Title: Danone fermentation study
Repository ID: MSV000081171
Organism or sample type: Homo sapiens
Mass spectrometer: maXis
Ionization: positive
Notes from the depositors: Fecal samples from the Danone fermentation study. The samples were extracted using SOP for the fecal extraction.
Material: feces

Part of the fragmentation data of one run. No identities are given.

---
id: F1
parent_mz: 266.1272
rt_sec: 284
m_z: [238.0919, 237.0598, 219.0549, 210.0661, 208.9925, 197.0123, 191.0444, 182.0345, 173.0838, 154.0033, 145.0880, 139.9987, 105.0289, 105.0029]
h: [37, 34, 63, 100, 22, 21, 45, 37, 17, 92, 28, 22, 22, 18]

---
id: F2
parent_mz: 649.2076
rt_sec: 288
m_z: [647.3959, 629.3351, 398.2404, 373.1911, 365.1459, 338.1086, 337.2370, 337.1047, 336.0830, 335.2057, 335.0875, 334.7310, 315.1243, 227.1319]
h: [2, 1, 1, 1, 1, 21, 2, 100, 1, 2, 20, 1, 1, 2]

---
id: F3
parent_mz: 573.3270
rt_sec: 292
m_z: [556.3193, 555.3093, 413.2247, 369.2312, 366.1399, 365.1355, 338.1133, 337.1061, 262.1173, 261.1096, 227.1320, 173.0910, 149.0569, 137.1000]
h: [9, 8, 16, 15, 20, 34, 22, 100, 9, 45, 11, 7, 8, 9]

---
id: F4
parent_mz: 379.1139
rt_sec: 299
m_z: [379.1175, 377.2331, 333.1467, 295.0227, 257.1611, 253.1799, 231.0587, 196.1236, 180.9860, 171.9677, 127.1098, 126.0001, 125.0946, 125.0617]
h: [100, 5, 5, 6, 4, 5, 5, 6, 5, 4, 4, 4, 5, 5]

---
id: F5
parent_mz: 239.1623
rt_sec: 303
m_z: [239.1618, 235.0975, 221.2004, 215.0282, 207.0083, 203.1115, 181.1244, 164.0767, 163.0747, 158.0639, 127.1144, 123.0819, 110.1037, 105.0325]
h: [7, 7, 4, 4, 4, 5, 5, 14, 100, 5, 5, 4, 5, 37]

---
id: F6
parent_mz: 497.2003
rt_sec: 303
m_z: [494.7686, 494.2619, 463.1273, 376.1443, 375.1467, 337.1048, 317.0929, 277.0652, 262.1132, 261.1067, 163.1097, 130.0551, 129.0512, 81.0337]
h: [17, 20, 19, 16, 49, 23, 19, 100, 23, 41, 15, 20, 64, 15]

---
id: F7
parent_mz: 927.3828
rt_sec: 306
m_z: [927.3824, 925.0177, 924.0173, 923.0222, 868.3605, 867.3699, 807.3469, 678.9969, 447.2139, 306.1933, 305.1927, 221.1360, 219.1190, 193.1019]
h: [100, 4, 16, 49, 5, 28, 6, 5, 5, 4, 10, 6, 4, 5]

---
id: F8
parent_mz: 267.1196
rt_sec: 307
m_z: [267.1182, 265.1805, 251.1996, 211.0468, 203.1485, 200.0470, 197.0114, 184.1402, 181.9593, 169.0264, 151.0382, 135.0355, 105.0277, 95.0866]
h: [100, 9, 17, 8, 12, 7, 7, 9, 8, 7, 11, 8, 7, 10]

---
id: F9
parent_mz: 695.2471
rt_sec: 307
m_z: [693.3920, 385.1978, 383.1368, 382.1337, 381.1301, 381.0663, 365.1335, 338.1084, 337.1009, 336.2117, 330.0013, 246.0252, 117.0663, 95.0393]
h: [3, 3, 3, 15, 100, 3, 2, 3, 21, 3, 2, 3, 2, 2]

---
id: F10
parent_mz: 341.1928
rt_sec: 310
m_z: [341.1932, 339.1068, 294.1756, 269.1422, 190.9583, 180.1097, 164.0788, 163.0745, 161.0919, 161.0662, 139.1130, 106.0354, 105.0321, 95.0865]
h: [51, 11, 6, 4, 4, 6, 6, 100, 7, 6, 10, 4, 17, 5]

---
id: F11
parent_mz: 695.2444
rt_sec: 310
m_z: [693.3674, 691.3176, 655.6946, 395.1674, 383.1386, 382.1319, 381.1300, 381.0614, 369.1980, 365.1301, 338.1068, 337.1021, 283.1875, 145.1330]
h: [2, 3, 3, 2, 4, 19, 100, 4, 4, 3, 5, 32, 3, 3]

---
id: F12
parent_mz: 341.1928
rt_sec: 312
m_z: [341.1924, 339.1130, 339.0464, 330.1472, 323.2225, 228.1339, 224.1312, 164.0792, 163.0743, 155.1123, 149.0670, 125.0963, 113.0955, 105.0322]
h: [88, 17, 7, 4, 4, 6, 5, 6, 100, 6, 6, 5, 5, 24]

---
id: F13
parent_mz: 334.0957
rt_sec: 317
m_z: [334.0959, 215.0212, 197.0121, 151.0640, 150.0620, 149.0587, 105.0325]
h: [13, 2, 2, 1, 13, 100, 9]

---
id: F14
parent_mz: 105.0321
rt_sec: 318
m_z: [105.0325, 95.0483, 77.0370]
h: [100, 10, 12]

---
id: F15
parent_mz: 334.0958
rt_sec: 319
m_z: [334.0962, 215.0218, 197.0110, 179.0005, 160.9904, 151.0638, 150.0628, 149.0588, 106.0350, 105.0322]
h: [30, 3, 4, 2, 1, 1, 12, 100, 1, 11]

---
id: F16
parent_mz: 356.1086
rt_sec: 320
m_z: [356.1105, 337.2435, 311.0778, 285.0701, 267.0534, 215.0223, 197.0114, 179.0021, 163.0733, 160.9911, 150.0656, 149.0581, 145.0170, 105.0323]
h: [34, 2, 6, 5, 4, 6, 4, 3, 2, 2, 2, 100, 3, 14]

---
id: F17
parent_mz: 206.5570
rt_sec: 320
m_z: [204.0554, 197.0148, 196.9495, 195.0800, 195.0492, 179.0022, 166.0985, 165.1107, 160.9837, 150.9848, 125.0770, 107.0732, 105.0312, 105.0107]
h: [16, 26, 5, 5, 41, 15, 7, 8, 6, 19, 6, 5, 100, 10]

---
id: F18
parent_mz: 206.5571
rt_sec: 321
m_z: [197.0173, 195.2473, 195.1058, 195.0486, 195.0097, 179.0034, 178.1225, 168.9962, 165.1147, 160.9939, 124.0834, 106.0361, 105.0325, 105.0164]
h: [11, 6, 7, 22, 8, 23, 6, 11, 18, 12, 14, 7, 100, 17]

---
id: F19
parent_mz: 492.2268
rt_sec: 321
m_z: [475.1058, 389.0901, 371.0807, 336.0948, 335.0976, 334.0965, 267.0530, 215.0231, 197.0113, 179.0026, 160.9910, 150.0612, 149.0594, 105.0316]
h: [8, 4, 3, 3, 13, 100, 2, 6, 7, 5, 3, 3, 24, 10]

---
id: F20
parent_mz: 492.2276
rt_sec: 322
m_z: [475.1053, 389.0892, 371.0812, 336.0895, 335.0985, 334.0956, 285.0629, 267.0541, 215.0206, 197.0120, 178.9988, 160.9909, 149.0591, 105.0319]
h: [9, 3, 3, 2, 11, 100, 3, 3, 6, 5, 4, 3, 20, 11]

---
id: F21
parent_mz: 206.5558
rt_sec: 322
m_z: [204.0530, 204.0152, 197.0142, 196.0835, 187.1201, 180.0045, 166.0953, 165.1101, 151.0743, 148.0792, 128.1506, 107.0884, 106.0370, 105.0317]
h: [19, 8, 14, 7, 10, 11, 16, 39, 8, 9, 14, 11, 22, 100]

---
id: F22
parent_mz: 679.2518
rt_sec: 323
m_z: [677.4465, 520.0334, 367.1420, 366.1388, 365.1353, 365.0464, 363.0997, 339.1104, 338.1049, 337.1040, 149.0620, 95.0844]
h: [3, 1, 3, 24, 100, 2, 1, 2, 12, 42, 1, 2]

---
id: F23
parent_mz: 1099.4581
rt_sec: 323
m_z: [1099.4584, 1040.4382, 1039.4366, 980.4149, 979.4191, 920.3981, 919.3843, 859.3708, 799.3507, 477.2520, 417.2361, 299.1868, 219.1149, 155.0823]
h: [100, 5, 7, 5, 6, 5, 7, 4, 6, 4, 7, 4, 4, 3]

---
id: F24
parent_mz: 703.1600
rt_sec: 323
m_z: [703.1502, 409.0511, 408.0573, 407.0559, 391.2444, 390.0514, 389.1947, 389.0518, 337.1019, 285.0619, 198.0113, 197.0135, 183.1204, 149.0584]
h: [11, 29, 28, 100, 8, 6, 6, 16, 19, 9, 6, 14, 7, 18]

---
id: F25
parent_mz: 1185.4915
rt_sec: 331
m_z: [1185.4928, 1181.5404, 1127.5029, 1126.4751, 1125.4865, 1066.4485, 1065.4415, 1005.4247, 885.3799, 765.3403, 705.3308, 645.2970, 563.3056, 247.1480]
h: [100, 5, 5, 13, 9, 5, 12, 9, 6, 5, 5, 4, 4, 4]

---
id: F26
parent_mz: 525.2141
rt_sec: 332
m_z: [410.1277, 409.1236, 364.1039, 363.3079, 354.6773, 305.1005, 261.1071, 253.1420, 249.0627, 164.0750, 149.0603, 147.0817, 105.0321, 98.0688]
h: [36, 54, 17, 16, 15, 59, 100, 17, 22, 28, 23, 27, 29, 22]

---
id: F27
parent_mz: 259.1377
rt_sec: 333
m_z: [259.1361, 249.0681, 233.1029, 231.1152, 231.0920, 199.1432, 193.0183, 192.9984, 178.9838, 174.9856, 171.0999, 166.0363, 131.0873, 131.0338]
h: [40, 100, 40, 40, 49, 49, 71, 53, 49, 58, 38, 42, 42, 38]

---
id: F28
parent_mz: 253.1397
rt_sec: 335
m_z: [253.1381, 251.1436, 249.0637, 233.0377, 229.9330, 209.1099, 203.1151, 200.1507, 197.0140, 180.1467, 179.0032, 150.9859, 85.0540, 81.0639]
h: [100, 7, 9, 5, 6, 6, 5, 5, 8, 9, 6, 6, 6, 5]

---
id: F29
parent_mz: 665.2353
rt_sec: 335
m_z: [663.3399, 609.3212, 353.1204, 353.0773, 352.1224, 351.1199, 339.1081, 338.1085, 337.1042, 329.2164, 199.1292, 149.0626, 133.0846]
h: [1, 1, 3, 1, 18, 100, 2, 8, 51, 1, 1, 1, 1]

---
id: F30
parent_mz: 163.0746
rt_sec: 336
m_z: [163.0733, 119.0471, 119.0187, 105.0696, 105.0312]
h: [100, 41, 5, 5, 25]

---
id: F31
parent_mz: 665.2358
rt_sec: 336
m_z: [663.3360, 353.1252, 352.1235, 352.0535, 351.1195, 339.1127, 338.1045, 338.0528, 337.1046, 335.1281]
h: [1, 3, 23, 1, 100, 2, 10, 1, 75, 4]

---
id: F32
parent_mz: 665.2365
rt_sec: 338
m_z: [663.4302, 353.1243, 352.1228, 351.1192, 339.1727, 339.1068, 338.1056, 338.0145, 337.1045, 335.1202, 221.1362, 133.0860]
h: [4, 4, 25, 100, 2, 2, 22, 1, 83, 3, 1, 1]

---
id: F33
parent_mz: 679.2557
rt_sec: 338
m_z: [677.3632, 556.7799, 367.1469, 366.1392, 365.1360, 365.0771, 353.1147, 352.1226, 351.1181, 351.0718, 338.1090, 337.1043, 316.8389, 168.1084]
h: [6, 4, 3, 20, 100, 4, 3, 14, 87, 3, 8, 53, 3, 4]

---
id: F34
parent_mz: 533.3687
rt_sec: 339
m_z: [533.3704, 531.3641, 530.3447, 520.0310, 485.1303, 393.6813, 356.0110, 307.1205, 279.2475, 179.0939, 177.1158, 163.0973, 149.0587, 85.0269]
h: [100, 8, 5, 5, 4, 4, 4, 6, 4, 4, 6, 4, 18, 3]

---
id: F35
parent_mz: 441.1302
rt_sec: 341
m_z: [441.1301, 430.1845, 423.3568, 423.3285, 361.9466, 273.1485, 227.1282, 218.1018, 217.0276, 187.1161, 163.0742, 158.0715, 149.0623, 123.0537]
h: [100, 4, 6, 6, 4, 4, 4, 3, 4, 3, 4, 3, 6, 4]

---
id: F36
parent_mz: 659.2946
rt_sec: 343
m_z: [657.3767, 517.8610, 387.2210, 365.1312, 350.2403, 349.2369, 346.1852, 345.1807, 338.1043, 337.1038, 331.1952, 289.1125, 177.1122, 163.0718]
h: [5, 3, 4, 5, 4, 6, 27, 100, 13, 93, 11, 7, 7, 4]

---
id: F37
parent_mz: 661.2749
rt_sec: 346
m_z: [366.1410, 365.1381, 349.1402, 348.1586, 347.1591, 345.1868, 338.0995, 337.1028, 291.0951, 235.0315, 221.1410, 155.0651, 149.0573, 133.0833]
h: [8, 16, 9, 18, 100, 17, 24, 82, 24, 10, 8, 10, 11, 10]

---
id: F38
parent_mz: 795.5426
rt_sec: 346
m_z: [795.5455, 793.4756, 773.5512, 481.3512, 480.2375, 447.2995, 411.3366, 388.0977, 365.1259, 258.2304, 247.0894, 181.1249, 175.1325, 121.0997]
h: [100, 5, 3, 3, 3, 4, 3, 3, 3, 3, 3, 3, 4, 3]

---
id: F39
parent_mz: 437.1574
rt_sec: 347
m_z: [437.1598, 431.2427, 423.3262, 416.3244, 403.3027, 395.2397, 318.1799, 315.1116, 305.2270, 293.1553, 284.2452, 202.1551, 142.9447, 112.0868]
h: [100, 8, 7, 11, 6, 6, 6, 9, 7, 7, 7, 7, 10, 6]

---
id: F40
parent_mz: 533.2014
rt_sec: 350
m_z: [521.1461, 505.1378, 504.1416, 503.1370, 399.1142, 363.1317, 362.1281, 215.0220, 197.0129, 178.9999, 164.0784, 163.0751, 160.9895, 105.0326]
h: [2, 1, 7, 21, 1, 14, 100, 2, 3, 1, 2, 16, 1, 13]

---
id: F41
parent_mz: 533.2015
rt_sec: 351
m_z: [531.3653, 504.1391, 503.1340, 363.1341, 362.1285, 341.0709, 215.0216, 209.0667, 203.0630, 197.0124, 179.0024, 163.0742, 160.9911, 105.0313]
h: [10, 8, 15, 9, 100, 2, 3, 3, 3, 3, 2, 19, 3, 17]

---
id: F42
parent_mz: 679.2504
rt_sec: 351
m_z: [677.3897, 676.9007, 676.4019, 367.1386, 366.1387, 365.1356, 339.1096, 338.1085, 337.1041]
h: [1, 2, 4, 1, 11, 54, 2, 19, 100]

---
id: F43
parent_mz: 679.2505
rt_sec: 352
m_z: [677.3943, 676.9125, 676.4047, 367.1367, 366.1400, 365.1352, 339.1812, 339.1098, 338.1085, 338.0646, 337.1037, 337.0247, 242.2826]
h: [1, 2, 3, 2, 17, 74, 2, 3, 21, 1, 100, 1, 3]

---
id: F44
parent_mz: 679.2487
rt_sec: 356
m_z: [676.3979, 367.1405, 366.1385, 365.1353, 339.1175, 338.1066, 337.1043, 336.2198]
h: [2, 4, 22, 100, 1, 16, 64, 1]

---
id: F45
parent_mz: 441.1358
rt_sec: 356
m_z: [441.1309, 439.3074, 407.2529, 343.1324, 339.0313, 253.0159, 197.0059, 164.0790, 163.0732, 157.0621, 135.0990, 105.0355, 101.0690, 97.0650]
h: [34, 6, 5, 4, 4, 4, 7, 12, 100, 5, 5, 6, 19, 6]

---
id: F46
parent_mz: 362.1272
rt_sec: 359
m_z: [362.1279, 301.1087, 215.0233, 197.0107, 165.0806, 164.0777, 163.0743, 106.0365, 105.0323]
h: [11, 3, 2, 2, 1, 14, 100, 2, 22]

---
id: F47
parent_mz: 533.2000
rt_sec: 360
m_z: [521.1461, 504.1402, 503.1379, 399.1128, 364.1261, 363.1308, 362.1273, 301.1093, 215.0224, 197.0115, 179.0009, 163.0744, 149.0577, 105.0322]
h: [5, 5, 17, 9, 3, 13, 100, 7, 5, 5, 4, 25, 4, 12]

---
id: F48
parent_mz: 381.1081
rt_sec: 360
m_z: [381.1120, 379.2209, 379.1479, 361.2738, 293.7141, 261.1201, 244.0107, 222.1927, 199.0974, 199.0443, 171.0979, 163.1064, 127.1124, 106.0299]
h: [100, 6, 11, 6, 8, 10, 6, 8, 9, 6, 6, 10, 6, 7]

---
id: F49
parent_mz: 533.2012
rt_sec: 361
m_z: [521.1491, 504.1413, 503.1372, 399.1107, 364.1261, 363.1316, 362.1277, 301.1102, 215.0218, 197.0102, 178.9996, 164.0779, 163.0743, 105.0321]
h: [3, 4, 14, 8, 3, 11, 100, 3, 3, 3, 2, 2, 14, 8]

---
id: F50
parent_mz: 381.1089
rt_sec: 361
m_z: [381.1096, 379.2032, 368.3531, 364.3086, 310.0465, 279.1537, 263.2371, 239.9603, 163.0791, 157.0867, 131.0013, 109.1009, 105.0314, 91.0457]
h: [100, 4, 5, 4, 4, 5, 5, 4, 12, 6, 5, 5, 6, 5]

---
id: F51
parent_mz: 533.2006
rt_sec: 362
m_z: [521.1469, 504.1384, 503.1373, 399.1113, 363.1309, 362.1274, 319.0469, 301.1079, 215.0223, 197.0113, 179.0002, 163.0742, 160.9906, 105.0318]
h: [6, 4, 14, 9, 12, 100, 2, 5, 3, 4, 2, 16, 2, 9]

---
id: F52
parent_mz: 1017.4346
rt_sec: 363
m_z: [1017.4438, 1014.6053, 1014.1125, 1013.6053, 693.2932, 679.2875, 677.2944, 676.2884, 675.2871, 553.2459, 497.0789, 375.0418, 365.1359, 163.0734]
h: [8, 10, 18, 14, 7, 5, 12, 44, 100, 7, 6, 9, 11, 8]

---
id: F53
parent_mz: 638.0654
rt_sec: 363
m_z: [636.4074, 636.0723, 632.0430, 291.2319, 188.1046, 177.1119, 166.0878, 155.0957, 133.0843, 124.0804, 121.0620, 89.0578, 87.0435, 85.0999]
h: [39, 39, 27, 24, 20, 98, 29, 22, 100, 32, 20, 77, 27, 32]

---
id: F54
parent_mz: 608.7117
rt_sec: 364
m_z: [608.7084, 495.2549, 333.2132, 311.2006, 291.2335, 247.2068, 232.1301, 221.1398, 177.1112, 166.0896, 133.0850, 121.0643, 89.0582, 85.0988]
h: [60, 17, 15, 18, 19, 26, 20, 26, 63, 28, 100, 16, 63, 18]

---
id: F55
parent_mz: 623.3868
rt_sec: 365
m_z: [623.3817, 621.7233, 621.3976, 617.7042, 366.1386, 365.1348, 291.2307, 221.1370, 177.1126, 166.0875, 144.0762, 133.0849, 89.0580, 85.0993]
h: [23, 11, 8, 6, 23, 100, 4, 9, 11, 5, 9, 19, 20, 7]

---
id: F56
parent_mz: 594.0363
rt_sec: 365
m_z: [594.0319, 592.0399, 451.2267, 291.2300, 254.1415, 232.1328, 221.1394, 177.1119, 166.0882, 144.0768, 133.0850, 121.0636, 89.0589, 85.0996]
h: [72, 18, 27, 26, 17, 26, 38, 65, 22, 24, 100, 23, 63, 33]

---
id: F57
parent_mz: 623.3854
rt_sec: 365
m_z: [623.3777, 621.3834, 495.2567, 451.2313, 366.1382, 365.1353, 188.1032, 177.1119, 166.0916, 165.0888, 144.0762, 133.0844, 89.0580, 85.0994]
h: [84, 16, 22, 15, 24, 100, 19, 49, 28, 16, 19, 70, 71, 16]

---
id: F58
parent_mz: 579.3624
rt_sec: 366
m_z: [579.3537, 573.6826, 451.2288, 407.2033, 291.2294, 177.1118, 166.0911, 144.0750, 133.0840, 127.1465, 124.0791, 89.0582, 85.1001, 80.0532]
h: [72, 24, 40, 25, 25, 75, 28, 36, 100, 32, 29, 88, 48, 24]

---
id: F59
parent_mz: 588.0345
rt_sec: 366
m_z: [407.2060, 291.2309, 221.1384, 199.1250, 177.1109, 175.0961, 166.0906, 165.0894, 155.0981, 133.0849, 124.0800, 121.0632, 89.0582, 85.0998]
h: [18, 24, 24, 20, 70, 15, 20, 18, 22, 100, 24, 29, 88, 20]

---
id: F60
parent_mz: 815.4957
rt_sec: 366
m_z: [815.4891, 813.5129, 813.0104, 812.4828, 811.5407, 804.5034, 291.2287, 265.1639, 247.2057, 243.1507, 221.1392, 177.1106, 133.0842, 89.0580]
h: [100, 46, 46, 4, 3, 3, 4, 4, 4, 2, 5, 9, 12, 11]

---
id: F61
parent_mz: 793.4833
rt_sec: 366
m_z: [793.4758, 791.4995, 791.0000, 790.4669, 407.2011, 291.2312, 247.2028, 221.1384, 177.1113, 133.0850, 131.0688, 121.0647, 89.0582, 87.0425]
h: [100, 33, 42, 3, 3, 5, 4, 5, 7, 12, 4, 4, 13, 4]

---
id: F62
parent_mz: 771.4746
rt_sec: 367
m_z: [769.4880, 768.9833, 768.4528, 728.4011, 451.2274, 291.2301, 247.2065, 221.1387, 199.1237, 177.1111, 133.0851, 131.0712, 89.0578, 87.0417]
h: [78, 100, 6, 6, 6, 17, 17, 12, 6, 18, 25, 8, 30, 7]

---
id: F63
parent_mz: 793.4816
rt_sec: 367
m_z: [793.4760, 791.4982, 790.9969, 790.4641, 789.5266, 782.4822, 291.2309, 265.1632, 247.2061, 221.1372, 177.1113, 133.0852, 89.0581, 87.0415]
h: [100, 44, 53, 3, 3, 3, 5, 3, 3, 5, 8, 13, 8, 3]

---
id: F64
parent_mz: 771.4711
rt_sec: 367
m_z: [771.4625, 769.4871, 768.9838, 760.4755, 407.2042, 291.2290, 265.1642, 247.2053, 221.1378, 177.1112, 144.0739, 133.0851, 89.0582, 85.1001]
h: [100, 36, 48, 3, 4, 6, 4, 8, 5, 9, 3, 16, 11, 4]

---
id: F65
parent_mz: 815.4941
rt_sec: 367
m_z: [815.4876, 813.5108, 813.0102, 812.4796, 804.4981, 772.4337, 407.2013, 247.2041, 177.1106, 166.0923, 144.0763, 133.0846, 89.0573, 87.0425]
h: [100, 42, 42, 3, 5, 4, 2, 5, 8, 3, 3, 11, 9, 3]

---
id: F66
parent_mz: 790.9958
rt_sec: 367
m_z: [790.9955, 789.0200, 788.5165, 782.9909, 782.4865, 407.2037, 291.2302, 247.2052, 221.1374, 177.1104, 144.0750, 133.0846, 89.0583, 87.0415]
h: [100, 21, 20, 7, 9, 6, 15, 13, 8, 19, 6, 35, 26, 7]

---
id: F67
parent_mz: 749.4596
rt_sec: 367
m_z: [749.4487, 747.4722, 746.9705, 746.4460, 738.9581, 291.2313, 265.1647, 247.2059, 221.1373, 177.1106, 133.0851, 89.0581, 87.0430, 85.0996]
h: [100, 38, 47, 4, 3, 6, 5, 6, 5, 10, 17, 11, 5, 3]

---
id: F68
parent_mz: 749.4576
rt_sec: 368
m_z: [749.4500, 747.4717, 746.9714, 746.4464, 738.4588, 291.2308, 265.1653, 247.2056, 243.1517, 221.1359, 177.1108, 133.0849, 89.0583, 87.0425]
h: [100, 37, 50, 3, 4, 5, 2, 4, 3, 5, 9, 13, 11, 3]

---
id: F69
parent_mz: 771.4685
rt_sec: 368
m_z: [771.4636, 769.4852, 768.9846, 768.4562, 760.9728, 451.2267, 291.2311, 265.1645, 247.2047, 221.1405, 177.1098, 133.0845, 89.0578, 87.0429]
h: [100, 34, 43, 3, 3, 3, 5, 2, 5, 4, 8, 9, 10, 2]

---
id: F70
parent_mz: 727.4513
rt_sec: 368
m_z: [725.4601, 724.9568, 724.4262, 716.9479, 716.4465, 291.2314, 265.1634, 247.2058, 243.1510, 221.1369, 177.1118, 133.0848, 131.0682, 89.0581]
h: [73, 100, 7, 9, 11, 15, 9, 14, 9, 18, 25, 35, 8, 28]

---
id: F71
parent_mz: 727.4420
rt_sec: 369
m_z: [727.4370, 725.4592, 724.9577, 716.9487, 716.4429, 291.2303, 265.1637, 247.2047, 243.1513, 221.1386, 199.1245, 177.1103, 133.0843, 89.0579]
h: [100, 40, 52, 4, 4, 5, 4, 3, 3, 5, 3, 8, 11, 8]

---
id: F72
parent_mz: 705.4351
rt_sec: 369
m_z: [703.4481, 702.9456, 702.4122, 694.4310, 365.1353, 291.2307, 265.1636, 247.2042, 243.1505, 221.1377, 177.1114, 133.0846, 121.0635, 89.0582]
h: [77, 100, 10, 11, 32, 16, 8, 12, 8, 18, 26, 42, 12, 32]

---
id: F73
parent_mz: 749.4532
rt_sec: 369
m_z: [749.4497, 747.4721, 746.9712, 738.9583, 738.4611, 451.2312, 359.2917, 291.2303, 265.1643, 247.2046, 221.1372, 177.1112, 133.0847, 89.0576]
h: [100, 35, 45, 3, 3, 3, 3, 3, 3, 4, 3, 6, 10, 9]

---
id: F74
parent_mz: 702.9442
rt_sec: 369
m_z: [702.9457, 700.9692, 700.4675, 694.9357, 694.4305, 365.1370, 291.2319, 265.1639, 247.2050, 221.1373, 177.1115, 133.0845, 121.0648, 89.0580]
h: [100, 16, 21, 9, 10, 12, 13, 9, 16, 14, 21, 39, 8, 26]

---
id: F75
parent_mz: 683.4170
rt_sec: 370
m_z: [683.4092, 681.4332, 680.9316, 672.9221, 672.4193, 291.2318, 265.1640, 247.2046, 243.1499, 221.1378, 199.1250, 177.1113, 133.0847, 89.0582]
h: [100, 33, 45, 4, 7, 5, 4, 3, 3, 7, 5, 10, 13, 8]

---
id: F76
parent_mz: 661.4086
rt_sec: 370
m_z: [659.4198, 658.9183, 658.3887, 650.9089, 650.4045, 291.2317, 247.2064, 243.1505, 221.1384, 177.1115, 165.0900, 133.0855, 121.0643, 89.0584]
h: [78, 100, 14, 12, 16, 17, 12, 13, 20, 26, 11, 41, 12, 28]

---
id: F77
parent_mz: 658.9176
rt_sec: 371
m_z: [658.9185, 656.9443, 656.4441, 650.9070, 650.4069, 647.9301, 291.2319, 247.2054, 221.1374, 177.1108, 133.0845, 121.0630, 89.0584, 87.0428]
h: [100, 11, 15, 10, 11, 7, 9, 11, 9, 17, 28, 9, 27, 8]

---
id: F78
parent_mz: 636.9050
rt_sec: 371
m_z: [636.9045, 634.9267, 634.4277, 628.8986, 628.3948, 451.2310, 291.2322, 247.2044, 243.1518, 221.1371, 177.1111, 133.0848, 121.0628, 89.0582]
h: [100, 11, 11, 16, 20, 8, 12, 17, 9, 12, 24, 34, 12, 29]

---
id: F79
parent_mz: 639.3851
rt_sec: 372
m_z: [639.3839, 637.4074, 636.9052, 636.3771, 628.8943, 628.3921, 291.2323, 247.2048, 243.1512, 221.1384, 177.1108, 133.0849, 89.0583, 85.0997]
h: [100, 22, 29, 4, 4, 6, 4, 3, 3, 4, 6, 10, 8, 3]

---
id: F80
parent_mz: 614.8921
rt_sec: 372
m_z: [614.8924, 612.9171, 612.4171, 606.8826, 606.3779, 603.9062, 291.2323, 247.2040, 221.1380, 177.1112, 133.0845, 121.0627, 89.0581, 85.0995]
h: [100, 11, 11, 18, 23, 11, 16, 19, 16, 28, 53, 18, 27, 15]

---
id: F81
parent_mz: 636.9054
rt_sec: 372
m_z: [636.9069, 634.9317, 634.4332, 628.8936, 628.3922, 626.4190, 291.2320, 247.2043, 243.1516, 221.1379, 177.1108, 165.0906, 133.0854, 89.0582]
h: [100, 9, 16, 13, 15, 7, 12, 14, 6, 16, 19, 7, 30, 28]

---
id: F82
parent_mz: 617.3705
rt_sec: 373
m_z: [617.3699, 615.3943, 614.8909, 614.3598, 606.8832, 606.3796, 291.2303, 221.1409, 199.1244, 177.1101, 133.0848, 121.0626, 89.0577, 85.1011]
h: [100, 19, 24, 6, 6, 7, 4, 3, 4, 8, 10, 4, 10, 3]

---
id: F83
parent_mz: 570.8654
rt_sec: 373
m_z: [570.8667, 569.2239, 568.2195, 567.2207, 562.8534, 562.3535, 499.7838, 499.2788, 291.2271, 247.2049, 177.1100, 133.0846, 121.0633, 89.0580]
h: [100, 27, 75, 23, 31, 28, 13, 26, 20, 16, 39, 58, 22, 41]

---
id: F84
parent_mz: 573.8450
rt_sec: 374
m_z: [573.8463, 571.8654, 571.3685, 570.8649, 562.8586, 562.3536, 291.2322, 247.2048, 221.1356, 177.1119, 133.0837, 121.0624, 89.0579, 85.0993]
h: [100, 7, 12, 28, 7, 13, 6, 6, 7, 11, 18, 6, 16, 8]

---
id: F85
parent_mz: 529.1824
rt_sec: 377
m_z: [529.1821, 527.3144, 526.9750, 526.6440, 526.3024, 518.3242, 341.3065, 291.2310, 233.0782, 221.1359, 177.1088, 133.0844, 89.0577, 85.0994]
h: [100, 5, 7, 8, 4, 3, 5, 3, 3, 3, 3, 8, 6, 4]

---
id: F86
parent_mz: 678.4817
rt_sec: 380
m_z: [678.4835, 661.4490, 379.1458, 367.1483, 366.1418, 365.1356, 338.1070, 337.1047, 291.2307, 247.2057, 177.1114, 133.0853, 89.0587, 87.0394]
h: [17, 9, 7, 5, 14, 100, 9, 48, 10, 8, 9, 11, 7, 5]

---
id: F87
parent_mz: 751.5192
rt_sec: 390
m_z: [751.5173, 749.4853, 749.4379, 748.5719, 748.4570, 747.5723, 184.0729, 133.0837, 99.1137]
h: [100, 1, 1, 1, 1, 2, 1, 1, 1]

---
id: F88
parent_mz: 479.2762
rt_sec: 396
m_z: [479.2757, 465.3756, 423.2128, 405.2021, 349.1396, 293.0800, 275.0674, 237.0143, 219.0049, 200.9964, 191.0088, 136.9981, 133.0847, 89.0586]
h: [51, 29, 13, 26, 25, 14, 11, 10, 100, 9, 29, 46, 11, 8]

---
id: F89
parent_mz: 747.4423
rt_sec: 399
m_z: [447.2373, 446.2357, 445.2325, 390.1753, 389.1701, 371.1595, 333.1060, 315.0975, 287.1023, 259.0330, 179.0678, 133.0846, 89.0577]
h: [4, 22, 100, 1, 5, 1, 2, 3, 1, 3, 2, 1, 1]

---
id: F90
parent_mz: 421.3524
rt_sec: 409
m_z: [421.3516, 315.2889, 271.2674, 239.1476, 195.1236, 183.2071, 180.9876, 177.1102, 151.0951, 141.1625, 134.0861, 133.0847, 99.1151, 89.0581]
h: [86, 6, 7, 100, 9, 12, 5, 22, 7, 5, 6, 50, 6, 66]

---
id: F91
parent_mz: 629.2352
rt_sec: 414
m_z: [629.2380, 627.3893, 626.4451, 611.4652, 508.2000, 507.1990, 410.1348, 409.1273, 327.2011, 326.1960, 325.1980, 261.1082, 189.0145, 133.0893]
h: [100, 2, 3, 3, 4, 8, 4, 15, 3, 2, 13, 18, 3, 3]
